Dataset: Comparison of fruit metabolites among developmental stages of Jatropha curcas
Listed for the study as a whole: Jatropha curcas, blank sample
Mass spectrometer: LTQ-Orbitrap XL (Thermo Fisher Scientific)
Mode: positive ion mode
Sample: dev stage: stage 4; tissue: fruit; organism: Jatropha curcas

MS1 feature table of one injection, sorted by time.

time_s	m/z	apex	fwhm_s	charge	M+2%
1191	654.130	4.6e4	9	-	-
1193	177.034	3.6e5	9	-	-
1193	452.197	1.3e5	7	2	-
1193	235.176	4.9e4	20	-	-
1193	815.093	4.6e4	9	-	-
1195	587.137	1.3e5	9	1	-
1195	630.203	5.3e4	7	-	-
1195	330.554	4.9e4	9	-	-
1197	322.568	9.0e4	9	2	-
1197	317.138	7.2e4	7	-	-
1197	193.143	7.0e4	34	-	-
1197	296.034	6.2e4	11	-	-
1197	411.700	5.9e4	24	-	-
1197	603.111	5.6e4	9	-	-
1197	543.207	4.8e4	9	-	-
1198	359.229	4.4e5	7	1	-
1198	177.034	3.6e5	11	-	-
1198	1115.106	2.0e5	11	1	21
1198	1302.154	1.3e5	11	1	27
1198	1285.127	1.1e5	9	1	17
1198	563.233	9.8e4	7	1	-
1198	238.201	7.1e4	28	-	-
1198	682.553	5.2e4	7	2	-
1200	725.207	1.1e5	11	1	-
1202	437.108	7.4e4	10	-	-
1202	332.218	4.6e4	10	-	-
1204	867.213	3.9e5	13	1	14
1204	605.150	2.2e5	10	1	-
1204	299.076	1.2e5	10	-	-
1204	531.171	5.9e4	8	-	-
1204	622.177	5.9e4	8	-	-
1204	340.175	5.0e4	8	-	-
1204	833.104	4.9e4	14	-	-
1204	548.197	4.5e4	6	-	-
1206	371.206	2.7e5	10	1	-
1206	439.181	1.8e5	10	-	-
1206	456.207	1.3e5	10	1	-
1206	1123.678	6.8e4	35	-	-
1206	357.118	6.0e4	10	-	-
1206	307.102	5.6e4	10	-	-
1206	406.243	5.5e4	8	-	-
1208	1155.277	1.2e5	14	1	35
1208	1006.137	4.9e4	21	-	-
1210	339.107	2.2e5	12	1	-
1210	147.044	1.8e5	10	-	-
1210	387.128	7.1e4	10	-	-
1210	380.181	6.8e4	10	-	-
1210	369.118	6.4e4	10	-	-
1210	207.065	6.1e4	8	-	-
1210	409.071	4.8e4	13	-	-
1212	335.134	3.8e5	9	1	-
1212	370.171	2.6e5	9	1	-
1212	523.217	2.6e5	8	1	-
1212	331.154	2.0e5	8	1	-
1212	353.144	1.8e5	9	-	-
1212	177.112	1.7e5	9	-	-
1212	563.210	1.3e5	8	-	-
1212	183.102	9.6e4	11	-	-
1212	290.091	9.0e4	8	-	-
1212	505.207	8.7e4	8	-	-
1212	207.101	7.3e4	10	-	-
1212	565.186	7.0e4	8	-	-
1212	343.154	6.4e4	8	-	-
1212	579.184	5.7e4	10	-	-
1212	819.089	5.0e4	24	1	-
1212	611.191	4.7e4	8	-	-
1212	345.154	4.6e4	8	-	-
1214	546.053	6.6e4	14	2	-
1214	373.245	5.0e4	13	-	-
1214	159.102	4.6e4	9	-	-
1216	619.093	6.5e4	9	-	-
1216	633.072	5.7e4	14	-	-
1216	797.047	4.8e4	31	-	-
1216	407.228	4.5e4	9	-	-
1217	188.107	5.1e5	5	1	-
1217	572.234	1.8e5	9	1	-
1217	205.138	1.2e5	9	-	-
1217	131.049	1.1e5	9	-	-
1217	439.307	9.3e4	7	-	-
1217	323.113	9.1e4	10	-	-
1217	205.140	8.2e4	8	-	-
1217	205.126	6.8e4	7	-	-
1217	1175.227	5.9e4	9	1	-
1217	476.307	5.8e4	9	-	-
1217	341.123	5.6e4	10	-	-
1217	993.082	5.2e4	22	1	-
1219	206.131	1.0e5	9	-	-
1219	625.177	6.0e4	7	-	-
1219	302.207	4.4e4	7	-	-
1221	434.202	7.5e4	8	-	-
1221	1331.233	7.0e4	7	1	-
1222	616.068	7.6e4	10	2	-
1222	1238.097	7.4e4	14	1	-
1224	1127.106	3.9e5	12	1	20
1224	632.042	9.1e4	14	2	-
1224	915.979	5.4e4	14	3	-
1226	624.056	1.6e5	12	2	-
1226	603.543	1.5e5	10	2	-
1226	1149.088	1.4e5	12	1	22
1226	1109.096	1.2e5	12	1	22
1226	1165.062	1.2e5	12	1	20
1226	279.170	8.3e4	9	-	-
1226	1186.144	5.3e4	12	-	-
1226	1373.464	5.1e4	12	2	-
1228	339.107	4.0e5	10	1	-
1228	319.152	2.9e5	9	3	-
1228	746.393	1.3e5	9	-	-
1228	570.225	6.8e4	7	2	-
1228	694.519	5.7e4	7	-	-
1229	478.225	1.9e5	9	2	-
1229	389.217	1.6e5	11	1	-
1229	331.154	1.4e5	11	1	-
1229	439.181	9.1e4	9	-	-
1229	183.102	8.9e4	9	-	-
1229	422.144	8.2e4	7	-	-
1229	596.169	6.3e4	7	-	-
1229	207.102	5.8e4	9	-	-
1229	290.091	5.3e4	9	-	-
1229	505.207	5.3e4	9	-	-
1229	227.164	5.1e4	30	-	-
1229	456.208	4.9e4	9	-	-
1231	412.218	3.8e5	7	1	-
1231	482.184	3.3e5	9	1	-
1231	523.217	1.6e5	11	1	-
1231	563.210	6.6e4	9	1	-
1231	295.102	5.9e4	7	-	-
1231	263.149	5.5e4	9	-	-
1231	1155.277	4.6e4	7	-	-
1233	829.074	2.8e5	14	1	6
1233	264.544	1.2e5	11	-	-
1233	512.712	1.1e5	7	2	-
1233	449.091	6.9e4	7	-	-
1233	272.531	6.8e4	11	-	-
1233	449.138	5.1e4	7	-	-
1235	572.234	2.2e5	10	1	-
1235	323.113	1.5e5	11	1	-
1235	471.090	9.9e4	11	1	-
1235	1016.122	9.2e4	16	1	-
1235	468.081	7.4e4	7	-	-
1235	660.393	5.9e4	9	-	-
1235	332.218	5.4e4	11	-	-
1235	1034.466	5.1e4	7	2	-
1235	921.167	4.4e4	7	-	-
1236	590.114	9.2e4	10	1	-
1236	357.118	8.9e4	9	-	-
1236	341.123	8.7e4	12	1	-
1238	959.102	3.2e5	11	1	17
1238	387.129	1.1e5	9	-	-
1240	731.161	4.5e5	9	1	10
1240	595.166	1.9e5	9	1	9
1240	1147.153	1.2e5	9	1	-
1240	831.090	9.4e4	23	1	-
1240	834.100	8.8e4	35	1	-
1240	1122.128	6.0e4	22	1	-
1240	1018.139	4.6e4	11	-	-
1242	397.169	8.9e4	5	-	-
1245	411.951	5.5e4	34	-	-
1247	849.761	1.8e5	8	3	-
1247	434.202	1.1e5	11	1	-
1247	1123.678	9.8e4	32	1	-
1247	218.102	9.3e4	9	-	-
1247	1274.138	5.0e4	9	2	-
1247	415.198	4.5e4	15	2	-
1249	302.207	3.5e5	7	1	-
1249	225.148	7.9e4	9	-	-
1249	235.176	7.1e4	23	-	-
1249	411.700	6.7e4	9	-	-
1249	207.138	6.2e4	7	-	-
1249	520.333	5.8e4	9	-	-
1249	686.323	5.7e4	13	-	-
1249	326.181	5.5e4	9	-	-
1249	422.238	4.7e4	7	-	-
1249	389.217	4.6e4	11	-	-
1251	111.117	4.0e5	6	-	-
1251	177.034	3.9e5	53	-	-
1251	145.050	3.8e5	261	-	-
1251	572.234	1.9e5	9	1	-
1251	316.223	9.7e4	9	-	-
1251	283.081	9.7e4	9	-	-
1251	529.704	7.7e4	7	-	-
1251	669.296	6.2e4	11	-	-
1251	470.129	4.8e4	7	-	-
1253	997.079	5.3e5	14	1	15
1253	1184.128	1.4e5	14	1	23
1253	323.112	1.0e5	9	-	-
1253	341.123	5.4e4	11	-	-
1255	491.118	4.1e5	9	1	-
1255	508.145	8.1e4	9	-	-
1255	588.265	4.4e4	9	-	-
1256	147.138	1.3e5	10	-	-
1256	897.209	1.3e5	7	1	-
1256	381.184	1.0e5	7	-	-
1256	1089.069	5.5e4	16	1	-
1256	1034.466	5.2e4	12	2	-
1258	197.081	1.7e5	9	-	-
1258	355.102	1.3e5	9	1	-
1258	449.122	5.9e4	9	-	-
1258	449.091	5.9e4	7	-	-
1258	422.145	5.0e4	9	-	-
1260	801.080	4.6e5	10	1	10
